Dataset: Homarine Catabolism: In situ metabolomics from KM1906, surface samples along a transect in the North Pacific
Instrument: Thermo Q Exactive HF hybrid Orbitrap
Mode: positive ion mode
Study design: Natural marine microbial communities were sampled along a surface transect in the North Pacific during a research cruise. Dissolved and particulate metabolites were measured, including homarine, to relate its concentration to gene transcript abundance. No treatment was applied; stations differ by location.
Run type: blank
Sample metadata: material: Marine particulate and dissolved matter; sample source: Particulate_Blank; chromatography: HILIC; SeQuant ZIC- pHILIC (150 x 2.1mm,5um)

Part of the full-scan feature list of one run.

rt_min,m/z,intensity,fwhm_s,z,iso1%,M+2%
10.82,112.072,7.7e4,25,-,-,-
10.82,439.995,3.5e4,34,-,-,-
10.82,394.007,3.1e4,13,-,-,-
10.83,90.056,4.9e4,29,-,-,-
10.83,153.033,2.9e4,11,-,-,-
10.83,66.035,2.9e4,54,-,-,-
10.83,257.084,2.6e4,8,-,-,-
10.85,238.123,7.7e4,15,-,-,-
10.85,199.094,3.8e4,12,-,-,-
10.85,199.127,3.8e4,9,-,-,-
10.85,294.207,2.4e4,15,-,-,-
10.86,95.049,5.5e4,13,-,-,-
10.86,140.067,3.3e4,20,-,-,-
10.86,82.053,2.9e4,17,-,-,-
10.89,94.042,7.4e4,14,-,-,-
10.89,91.030,7.1e4,33,-,-,-
10.89,84.058,6.6e4,22,-,-,-
10.89,134.100,4.4e4,17,-,-,-
10.89,201.018,3.4e4,28,-,-,-
10.89,183.036,3.1e4,7,-,-,-
10.89,129.102,2.9e4,31,-,-,-
10.89,336.123,2.6e4,18,-,-,-
10.91,158.071,3.1e4,24,-,-,-
10.91,91.051,2.5e4,16,-,-,-
10.91,126.067,2.4e4,16,-,-,-
10.92,110.072,7.0e4,41,-,-,-
10.92,89.060,3.0e4,24,-,-,-
10.92,101.028,2.9e4,12,-,-,-
10.94,95.050,7.6e4,7,-,-,-
10.94,352.980,3.5e4,17,-,-,-
10.94,357.099,3.4e4,5,-,-,-
10.94,124.100,3.1e4,10,-,-,-
10.94,267.977,2.4e4,26,-,-,-
10.94,123.525,2.4e4,9,-,-,-
10.95,340.348,3.0e4,44,-,-,-
10.95,153.994,2.8e4,7,-,-,-
10.97,179.074,4.3e4,13,-,-,-
10.97,413.987,4.0e4,15,-,-,-
10.97,245.008,3.4e4,25,-,-,-
10.97,125.108,3.0e4,39,-,-,-
10.97,102.536,2.8e4,15,-,-,-
10.97,314.147,2.8e4,19,-,-,-
10.97,61.049,2.8e4,36,-,-,-
10.98,109.102,3.2e4,42,-,-,-
10.98,183.034,3.0e4,28,-,-,-
10.98,112.087,2.9e4,11,-,-,-
10.98,234.077,2.8e4,12,-,-,-
10.98,397.973,2.6e4,39,-,-,-
11.00,318.975,3.8e4,14,-,-,-
11.00,315.301,3.1e4,15,-,-,-
11.00,130.086,3.0e4,20,-,-,-
11.00,234.185,2.9e4,22,-,-,-
11.02,87.056,3.0e4,29,-,-,-
11.03,130.050,7.2e4,20,-,-,-
11.03,369.135,3.6e4,7,-,-,-
11.03,151.097,2.7e4,10,-,-,-
11.03,171.138,2.7e4,36,-,-,-
11.03,164.982,2.6e4,29,-,-,-
11.05,227.515,4.1e4,20,-,-,-
11.05,203.139,3.0e4,19,-,-,-
11.06,99.532,4.1e4,26,-,-,-
11.06,142.048,3.5e4,23,-,-,-
11.06,84.045,3.3e4,25,-,-,-
11.06,245.113,3.3e4,13,-,-,-
11.06,140.037,2.6e4,15,-,-,-
11.08,147.080,2.6e4,6,-,-,-
11.08,257.974,2.5e4,19,-,-,-
11.09,74.531,2.7e4,8,-,-,-
11.11,394.007,2.7e4,8,-,-,-
11.12,95.050,6.9e4,20,-,-,-
11.12,329.965,3.4e4,8,-,-,-
11.12,101.028,3.0e4,20,-,-,-
11.12,184.181,2.6e4,9,-,-,-
11.14,91.030,6.4e4,33,-,-,-
11.14,258.110,4.6e4,10,-,-,-
11.14,323.057,3.1e4,23,-,-,-
11.14,178.123,3.0e4,17,-,-,-
11.14,121.958,2.8e4,15,-,-,-
11.14,84.058,2.6e4,13,-,-,-
11.15,151.062,3.9e4,18,-,-,-
11.15,212.986,2.7e4,9,-,-,-
11.20,318.975,3.6e4,16,-,-,-
11.20,376.966,3.0e4,49,-,-,-
11.20,145.097,2.8e4,16,-,-,-
11.20,89.060,2.6e4,25,-,-,-
11.20,62.983,2.5e4,11,-,-,-
11.20,496.918,2.5e4,13,-,-,-
11.21,197.995,2.6e4,13,-,-,-
11.21,86.097,2.6e4,13,-,-,-
11.23,83.018,4.7e4,6,-,-,-
11.23,315.301,3.0e4,6,-,-,-
11.23,211.097,2.8e4,6,-,-,-
11.23,160.023,2.8e4,18,-,-,-
11.23,500.949,2.8e4,7,-,-,-
11.23,171.084,2.7e4,17,-,-,-
11.23,153.077,2.6e4,7,-,-,-
11.24,126.066,2.5e4,9,-,-,-
11.24,212.165,2.4e4,9,-,-,-
11.27,243.017,3.8e4,25,-,-,-
11.27,99.041,3.4e4,24,-,-,-
11.29,104.050,3.3e4,25,-,-,-
11.30,233.112,4.4e4,15,-,-,-
11.30,419.316,3.0e4,22,-,-,-
11.30,183.102,2.8e4,7,-,-,-
11.30,139.050,2.5e4,33,-,-,-
11.32,215.019,3.7e4,16,-,-,-
11.32,192.062,3.0e4,54,-,-,-
11.32,103.956,2.9e4,25,-,-,-
11.32,329.280,2.8e4,22,-,-,-
11.32,223.021,2.5e4,5,-,-,-
11.33,241.004,2.4e4,8,-,-,-
11.35,253.965,3.7e4,28,-,-,-
11.35,74.033,2.5e4,5,-,-,-
11.35,254.999,2.5e4,14,-,-,-
11.36,116.989,3.3e4,31,-,-,-
11.36,415.982,2.8e4,12,-,-,-
11.39,179.997,4.0e4,10,-,-,-
11.39,98.978,3.4e4,10,-,-,-
11.39,101.028,3.3e4,18,-,-,-
11.39,358.201,2.6e4,22,-,-,-
11.39,156.991,2.5e4,12,-,-,-
11.41,96.056,4.4e4,8,-,-,-
11.41,201.018,3.7e4,9,-,-,-
11.41,84.081,3.5e4,7,-,-,-
11.41,544.940,3.0e4,26,-,-,-
11.41,184.181,2.9e4,7,-,-,-
11.41,115.087,2.8e4,26,-,-,-
11.41,84.057,2.5e4,19,-,-,-
11.42,146.093,4.9e4,56,-,-,-
11.42,86.097,3.8e4,5,-,-,-
11.44,95.019,3.5e4,25,-,-,-
11.46,145.986,3.6e4,37,-,-,-
11.46,129.102,3.0e4,13,-,-,-
11.46,262.050,2.9e4,16,-,-,-
11.46,229.072,2.7e4,46,-,-,-
11.46,227.212,2.5e4,5,-,-,-
11.47,106.038,3.6e4,51,-,-,-
11.47,122.097,3.2e4,63,-,-,-
11.47,241.004,2.9e4,10,-,-,-
11.47,195.122,2.8e4,25,-,-,-
11.49,83.039,4.3e4,25,-,-,-
11.49,106.050,3.9e4,25,-,-,-
11.49,144.138,3.6e4,35,-,-,-
11.49,198.149,3.4e4,20,-,-,-
11.49,137.056,3.2e4,39,-,-,-
11.49,87.056,3.1e4,13,-,-,-
11.49,357.099,2.5e4,10,-,-,-
11.50,95.546,5.2e4,63,-,-,-
11.50,85.052,4.1e4,34,-,-,-
11.50,136.062,3.5e4,49,-,-,-
11.50,203.139,3.4e4,15,-,-,-
11.50,119.036,3.2e4,28,-,-,-
11.50,159.065,2.9e4,20,-,-,-
11.50,171.138,2.8e4,13,-,-,-
11.50,74.531,2.5e4,5,-,-,-
11.52,126.035,3.8e4,104,-,-,-
11.52,80.980,3.5e4,6,-,-,-
11.52,63.064,3.2e4,62,-,-,-
11.53,227.511,4.0e4,47,-,-,-
11.53,142.080,3.5e4,11,-,-,-
11.53,154.948,2.9e4,13,-,-,-
11.53,172.097,2.4e4,13,-,-,-
11.55,267.977,3.7e4,11,-,-,-
11.55,115.558,3.5e4,41,-,-,-
11.56,112.087,3.4e4,26,-,-,-
11.56,496.918,2.8e4,25,-,-,-
11.56,189.114,2.7e4,24,-,-,-
11.56,562.022,2.6e4,17,-,-,-
11.58,69.045,6.6e4,43,-,-,-
11.58,167.154,4.2e4,21,-,-,-
11.58,113.071,4.1e4,8,-,-,-
11.58,164.136,3.5e4,31,-,-,-
11.58,183.034,3.5e4,20,-,-,-
11.58,228.019,3.0e4,9,-,-,-
11.58,212.165,2.8e4,13,-,-,-
11.58,233.112,2.8e4,12,-,-,-
11.58,60.067,2.7e4,9,-,-,-
11.58,112.076,2.6e4,41,-,-,-
11.58,134.999,2.6e4,13,-,-,-
11.59,354.060,1.0e5,34,-,-,-
11.59,95.050,8.3e4,16,-,-,-
11.59,141.114,6.1e4,61,-,-,-
11.59,379.131,5.4e4,12,-,-,-
11.59,334.090,4.7e4,15,-,-,-
11.59,228.232,4.2e4,44,-,-,-
11.59,374.195,3.7e4,13,-,-,-
11.59,98.097,3.5e4,51,-,-,-
11.59,126.128,3.2e4,8,-,-,-
11.59,103.956,3.1e4,30,-,-,-
11.59,500.949,2.9e4,18,-,-,-
11.59,199.054,2.6e4,4,-,-,-
11.61,376.143,7.5e4,14,-,-,-
11.61,400.222,6.9e4,9,-,-,-
11.61,204.118,4.2e4,14,-,-,-
11.61,398.969,3.8e4,6,-,-,-
11.61,393.110,3.2e4,5,-,-,-
11.61,219.048,3.0e4,37,-,-,-
11.61,98.978,2.8e4,9,-,-,-
11.62,355.164,8.0e4,13,-,-,-
11.62,564.130,7.5e4,6,-,-,-
